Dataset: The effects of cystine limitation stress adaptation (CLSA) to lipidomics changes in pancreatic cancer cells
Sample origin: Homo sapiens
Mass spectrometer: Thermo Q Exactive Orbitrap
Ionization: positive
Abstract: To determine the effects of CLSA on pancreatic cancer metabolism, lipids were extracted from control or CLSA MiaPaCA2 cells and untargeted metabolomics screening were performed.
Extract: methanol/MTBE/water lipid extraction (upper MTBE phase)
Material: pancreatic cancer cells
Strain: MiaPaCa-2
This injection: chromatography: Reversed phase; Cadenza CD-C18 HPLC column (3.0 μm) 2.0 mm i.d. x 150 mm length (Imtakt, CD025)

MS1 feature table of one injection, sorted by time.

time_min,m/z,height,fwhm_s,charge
31.09,239.2118,3.6e5,12,-
31.09,210.1855,3.3e5,49,-
31.14,141.1387,1.3e6,194,-
31.14,978.9778,3.3e5,12,-
31.18,478.3895,1.1e6,141,-
31.18,230.1752,7.7e5,94,-
31.18,212.2122,7.7e5,131,-
31.18,213.2044,6.7e5,82,-
31.18,239.2249,6.6e5,74,-
31.18,186.2295,5.6e5,37,-
31.18,223.0966,5.0e5,34,-
31.18,266.2438,4.9e5,12,-
31.18,447.3470,3.8e5,28,-
31.18,472.4360,3.7e5,20,-
31.21,836.8225,1.0e6,11,-
31.21,199.1807,7.7e5,142,-
31.21,304.1755,4.6e5,11,-
31.21,1063.0690,3.8e5,12,1
31.21,331.1863,3.6e5,12,-
31.21,214.0897,3.6e5,25,-
31.21,187.0966,3.4e5,20,-
31.21,152.0707,3.3e5,32,-
31.25,227.2482,1.8e6,154,1
31.25,213.1963,6.0e5,63,-
31.25,199.1694,3.3e5,69,-
31.32,223.2170,1.2e6,174,-
31.32,171.1857,8.2e5,78,-
31.36,226.2279,1.1e6,115,-
31.36,227.2118,8.4e5,133,-
31.36,186.2130,5.7e5,12,-
31.36,349.2416,3.4e5,23,-
31.36,186.1490,3.3e5,20,-
31.39,145.1781,1.7e6,177,-
31.39,183.1858,1.4e6,193,-
31.39,186.2302,5.9e5,50,-
31.39,182.1542,5.1e5,79,-
31.39,186.1402,4.0e5,90,-
31.39,202.1440,4.0e5,35,-
31.39,198.2218,3.5e5,21,-
31.43,165.1388,3.7e5,12,-
31.43,761.5871,3.5e5,17,-
31.43,228.2323,3.4e5,29,-
31.45,209.2014,2.5e6,195,-
31.45,181.1700,1.6e6,178,-
31.45,171.1574,1.1e6,123,-
31.45,810.8066,1.0e6,9,1
31.45,143.1544,8.4e5,104,-
31.45,172.1697,7.3e5,98,-
31.45,213.1599,3.3e5,11,-
31.48,154.1591,1.2e6,142,-
31.48,184.2062,1.1e6,131,-
31.48,235.2381,1.0e6,110,-
31.48,214.2167,4.4e5,7,-
31.48,190.1075,3.7e5,31,-
31.51,167.1544,2.8e6,209,-
31.51,142.1592,1.0e6,94,-
31.51,187.2185,4.0e5,114,-
31.51,150.1279,3.8e5,23,-
31.51,185.1651,3.6e5,16,-
31.55,199.1887,1.2e6,163,-
31.55,434.3114,5.2e5,15,-
31.55,255.2432,4.2e5,23,-
31.55,254.2591,3.5e5,9,-
31.58,506.4208,5.3e5,19,-
31.58,972.8932,4.2e5,32,-
31.58,990.9350,3.4e5,16,-
31.63,433.2543,3.9e5,20,-
31.63,186.3043,3.5e5,65,-
31.63,319.1864,3.4e5,73,-
31.67,249.2538,7.0e5,44,-
31.67,244.2272,5.0e5,44,-
31.67,548.3431,4.8e5,77,-
31.67,447.9039,3.3e5,40,-
31.70,216.9229,4.4e5,57,-
31.73,377.2277,3.7e5,46,-
31.79,157.1418,3.3e5,56,-
31.82,576.3745,5.1e5,23,-
31.86,538.3591,3.9e5,23,-
31.86,388.3422,3.6e5,40,-
31.86,174.1126,3.3e5,18,-
31.90,550.3587,5.9e5,29,-
31.90,428.3007,3.9e5,13,-
31.90,546.3638,3.8e5,31,-
31.90,540.8895,3.6e5,17,-
31.90,352.8974,3.6e5,11,-
31.92,186.2131,5.8e5,21,-
31.92,566.3535,4.9e5,42,-
31.92,610.3795,3.8e5,19,-
31.92,580.3693,3.3e5,38,-
32.00,380.2644,4.4e5,25,-
32.12,362.9264,2.1e6,40,-
32.12,378.9004,3.9e5,37,-
32.16,498.9015,9.6e5,33,-
32.16,608.8763,3.8e5,25,-
32.19,186.2304,4.9e5,36,-
32.22,158.9642,2.0e6,42,-
32.22,430.9141,1.6e6,46,-
32.26,226.9516,6.0e6,49,1
32.26,242.9256,7.2e5,29,-
32.26,566.8887,6.5e5,33,-
32.26,366.2486,3.9e5,16,-
32.26,216.9229,3.6e5,15,-
32.26,311.9291,3.3e5,83,-
32.30,294.9391,2.3e6,48,-
32.30,472.9021,4.7e5,40,-
32.30,182.1541,4.7e5,14,-
32.30,537.3465,3.7e5,33,-
32.32,363.2122,4.4e5,30,-
32.32,379.9166,3.9e5,55,-
32.32,477.2814,3.5e5,14,-
32.32,634.8760,3.3e5,33,-
32.36,521.3515,4.0e5,44,-
32.36,310.9129,3.9e5,33,-
32.36,403.2438,3.8e5,22,-
32.36,493.2760,3.3e5,17,-
32.40,188.1759,4.1e5,26,-
32.52,347.2174,3.4e5,36,-
32.62,186.2131,3.5e5,10,-
32.62,524.3069,3.4e5,11,-
